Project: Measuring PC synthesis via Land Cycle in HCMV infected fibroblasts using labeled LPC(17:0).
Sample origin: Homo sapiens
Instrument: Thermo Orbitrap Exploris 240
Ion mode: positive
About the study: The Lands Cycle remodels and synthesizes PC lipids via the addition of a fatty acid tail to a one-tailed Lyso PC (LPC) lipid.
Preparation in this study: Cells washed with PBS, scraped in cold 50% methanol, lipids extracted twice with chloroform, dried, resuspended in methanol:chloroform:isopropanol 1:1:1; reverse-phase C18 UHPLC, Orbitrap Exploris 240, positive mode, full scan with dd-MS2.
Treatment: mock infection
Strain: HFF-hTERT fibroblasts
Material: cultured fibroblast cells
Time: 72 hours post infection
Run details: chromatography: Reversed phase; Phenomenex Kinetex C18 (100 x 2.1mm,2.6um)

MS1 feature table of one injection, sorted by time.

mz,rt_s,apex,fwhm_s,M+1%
874.750,525,4.6e4,14,-
851.698,525,3.7e5,9,50
808.667,525,1.7e5,6,50
892.760,525,8.2e4,7,-
790.656,525,7.6e4,15,-
672.629,526,5.2e4,6,-
749.750,526,5.0e4,5,-
630.557,526,4.3e4,13,-
431.243,526,4.2e4,8,-
415.212,526,4.1e4,11,-
974.661,526,4.0e4,6,-
335.279,526,4.0e4,18,-
548.504,527,6.5e4,6,-
549.524,527,5.7e4,5,-
462.147,527,4.2e4,35,-
681.621,527,3.9e4,11,-
931.686,527,3.9e4,6,-
655.527,527,9.7e4,4,50
676.588,527,7.9e4,7,65
589.516,527,7.4e4,10,-
567.535,527,4.4e4,6,-
688.588,527,4.1e4,7,-
681.543,527,4.0e4,5,-
596.566,528,2.1e5,4,45
522.524,528,1.8e5,4,25
610.613,528,1.5e5,4,46
650.572,528,1.4e5,4,-
734.666,528,9.8e4,4,53
344.321,528,8.2e4,4,-
706.613,528,7.8e4,4,63
668.619,528,7.5e4,4,-
701.682,528,7.3e4,4,-
759.704,528,6.2e4,3,-
798.681,528,5.1e4,6,-
858.686,528,4.4e4,8,-
506.420,528,4.3e4,11,-
591.535,529,3.4e5,4,44
863.697,529,1.8e5,8,54
332.321,529,1.1e5,4,-
754.671,529,7.6e4,3,-
